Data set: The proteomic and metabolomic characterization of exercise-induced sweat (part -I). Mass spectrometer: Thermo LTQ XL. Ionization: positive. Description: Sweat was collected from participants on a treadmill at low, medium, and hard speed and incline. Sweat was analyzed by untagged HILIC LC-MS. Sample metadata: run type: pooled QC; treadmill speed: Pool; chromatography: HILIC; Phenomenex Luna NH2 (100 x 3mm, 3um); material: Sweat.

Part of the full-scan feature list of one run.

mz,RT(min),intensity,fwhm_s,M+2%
186.864,0.10,1.3e5,1,-
186.886,0.11,1.3e5,2,-
90.055,0.13,9.0e4,2,-
73.076,0.20,8.4e4,2,-
75.100,0.22,8.0e4,2,-
87.091,0.24,1.2e5,7,-
124.087,0.25,1.2e5,4,-
90.055,0.25,9.7e4,1,-
75.100,0.29,1.0e5,1,-
87.091,0.34,1.1e5,4,-
86.096,0.34,1.1e5,4,-
195.123,0.36,8.3e4,2,-
72.081,0.36,7.6e4,1,-
87.092,0.47,9.4e4,4,-
74.060,0.49,1.2e5,7,-
73.076,0.51,1.0e5,2,-
90.055,0.53,9.3e4,2,-
336.311,0.56,1.1e5,1,-
74.060,0.61,9.6e4,2,-
285.209,0.69,1.3e5,1,-
116.070,0.74,1.2e5,3,-
87.091,0.76,1.2e5,3,-
124.087,0.77,9.1e4,1,-
74.060,0.78,1.2e5,5,-
122.043,0.80,1.1e5,1,-
116.070,0.81,9.4e4,1,-
240.180,0.81,1.1e5,2,-
90.055,0.82,1.0e5,2,-
74.060,0.85,1.2e5,6,-
106.045,0.89,1.2e5,1,-
74.060,0.95,9.1e4,1,-
87.092,0.97,1.3e5,7,-
409.155,1.00,1.1e5,1,-
74.060,1.02,1.0e5,3,-
90.055,1.05,1.1e5,1,-
212.149,1.06,9.7e4,2,-
74.060,1.07,1.1e5,3,-
236.122,1.08,1.3e5,1,-
90.055,1.09,8.6e4,1,-
141.054,1.11,9.8e4,2,-
121.039,1.11,1.2e5,4,-
74.060,1.14,1.0e5,13,-
87.092,1.15,1.1e5,2,-
124.087,1.16,8.9e4,2,-
186.858,1.19,1.1e5,1,-
73.076,1.24,8.9e4,2,-
301.285,1.26,1.1e5,4,-
181.038,1.31,1.2e5,2,-
186.865,1.35,1.2e5,2,-
116.070,1.36,1.1e5,2,-
74.060,1.36,1.1e5,2,-
283.049,1.38,1.1e5,2,-
90.055,1.39,1.2e5,3,-
283.050,1.43,1.2e5,2,-
74.060,1.45,1.1e5,1,-
90.055,1.46,1.3e5,2,-
72.080,1.47,1.1e5,2,-
87.091,1.47,8.1e4,1,-
116.070,1.49,1.2e5,7,-
90.055,1.49,1.2e5,1,-
116.070,1.54,9.4e4,1,-
87.091,1.57,1.3e5,6,-
91.094,1.64,9.2e4,2,-
104.106,1.71,1.2e5,1,-
116.070,1.75,1.1e5,5,-
134.117,1.75,1.1e5,4,-
217.105,1.79,1.1e5,1,-
124.087,1.80,9.2e4,2,-
90.055,1.82,9.5e4,4,-
217.106,1.84,1.0e5,2,-
124.087,1.87,1.2e5,3,-
217.104,1.88,1.2e5,2,-
116.070,1.89,1.2e5,4,-
124.086,1.89,1.1e5,3,-
104.107,1.89,1.0e5,3,-
124.087,2.02,1.1e5,3,-
86.096,2.04,7.6e4,2,-
186.866,2.05,1.1e5,2,-
104.107,2.08,9.5e4,1,-
72.081,2.10,7.4e4,1,-
261.131,2.12,8.0e4,1,-
73.076,2.20,1.2e5,3,-
124.087,2.24,1.1e5,3,-
217.104,2.39,1.1e5,1,-
124.086,2.42,1.2e5,4,-
124.087,2.46,1.2e5,2,-
90.091,2.50,1.1e5,2,-
90.055,2.50,1.1e5,5,-
124.087,2.56,1.1e5,3,-
74.060,2.59,1.2e5,4,-
90.091,2.62,1.0e5,1,-
195.123,2.62,8.4e4,2,-
61.039,2.63,1.3e5,4,-
70.065,2.63,1.1e5,3,-
74.060,2.63,9.8e4,2,-
217.105,2.64,9.9e4,1,-
74.060,2.66,1.1e5,3,-
87.091,2.66,1.1e5,2,-
195.122,2.69,1.1e5,1,-
61.039,2.70,9.8e4,4,-
87.092,2.71,1.2e5,4,-
409.150,2.71,1.2e5,2,-
217.103,2.73,8.9e4,2,-
195.122,2.74,1.1e5,3,-
74.060,2.74,1.0e5,5,-
90.091,2.76,1.3e5,4,-
90.055,2.81,8.6e4,1,-
90.091,2.85,9.9e4,2,-
195.123,2.87,1.2e5,2,-
90.055,2.88,1.2e5,6,-
74.060,2.90,1.1e5,2,-
353.121,2.95,1.0e5,2,-
90.054,3.01,9.8e4,5,-
139.050,3.03,1.2e5,11,-
73.076,3.04,8.0e4,2,-
195.123,3.09,1.1e5,1,-
87.091,3.11,1.1e5,2,-
90.055,3.11,1.0e5,1,-
409.151,3.14,1.1e5,3,-
195.123,3.15,1.0e5,1,-
124.086,3.17,1.0e5,1,-
61.039,3.17,9.1e4,2,-
87.091,3.19,1.1e5,4,-
122.081,3.19,9.6e4,1,-
116.070,3.20,1.1e5,2,-
409.152,3.20,8.6e4,1,-
90.054,3.21,1.0e5,4,-
139.050,3.21,8.7e4,2,-
195.123,3.24,1.1e5,4,-
73.076,3.24,7.3e4,2,-
74.060,3.24,1.3e5,6,-
87.091,3.25,1.1e5,4,-
124.086,3.26,1.1e5,1,-
195.122,3.28,1.1e5,2,-
92.110,3.29,1.0e5,2,-
90.055,3.29,9.9e4,3,-
409.146,3.31,1.2e5,5,-
92.110,3.34,9.9e4,3,-
186.861,3.34,1.2e5,1,-
139.050,3.38,1.2e5,2,-
124.087,3.39,1.1e5,5,-
195.122,3.41,1.1e5,1,-
122.081,3.41,1.0e5,1,-
125.938,3.42,9.9e4,3,-
92.110,3.44,1.0e5,1,-
122.081,3.44,9.7e4,2,-
90.091,3.46,1.2e5,3,-
74.060,3.50,1.2e5,7,-
195.122,3.52,1.1e5,2,-
61.039,3.56,9.7e4,4,-
74.060,3.58,1.3e5,7,-
195.123,3.58,1.2e5,5,-
90.055,3.58,1.0e5,3,-
84.911,3.59,9.6e4,1,-
176.113,3.60,1.1e5,2,-
125.937,3.60,1.1e5,2,-
86.096,3.61,1.0e5,2,-
353.123,3.65,1.1e5,2,-
74.060,3.66,1.2e5,2,-
73.076,3.67,8.5e4,2,-
123.096,3.67,1.2e5,5,-
443.131,3.69,1.0e5,1,-
186.864,3.74,1.1e5,1,-
90.055,3.76,8.1e4,1,-
86.096,3.76,1.2e5,1,-
74.060,3.77,8.4e4,3,-
90.054,3.80,1.1e5,2,-
292.845,3.81,1.2e5,1,-
86.096,3.82,1.0e5,3,-
74.060,3.85,1.0e5,3,-
70.065,3.89,1.0e5,1,-
72.080,3.90,1.2e5,1,-
86.096,3.91,9.8e4,1,-
72.081,3.94,1.1e5,4,-
74.060,3.99,8.2e4,1,-
86.096,4.03,1.0e5,6,-
115.087,4.09,8.6e4,1,-
72.081,4.10,1.2e5,2,-
90.055,4.13,1.2e5,3,-
105.042,4.13,8.7e4,2,-
124.922,4.13,1.2e5,2,-
186.895,4.14,1.3e5,2,-
208.882,4.14,1.1e5,2,-
124.086,4.18,1.0e5,3,-
115.086,4.19,9.2e4,1,-
186.870,4.19,1.2e5,1,-
72.081,4.20,9.4e4,1,-
86.096,4.20,1.2e5,6,-
186.878,4.23,1.3e5,1,-
191.104,4.24,1.0e5,2,-
186.884,4.25,1.1e5,2,-
86.096,4.26,1.2e5,2,-
72.081,4.29,1.2e5,5,-
105.042,4.31,1.1e5,3,-
124.087,4.34,1.2e5,3,-
86.096,4.36,9.9e4,1,-
72.080,4.38,1.3e5,2,-
90.055,4.38,9.3e4,3,-
124.086,4.40,1.0e5,2,-
86.096,4.42,1.0e5,1,-
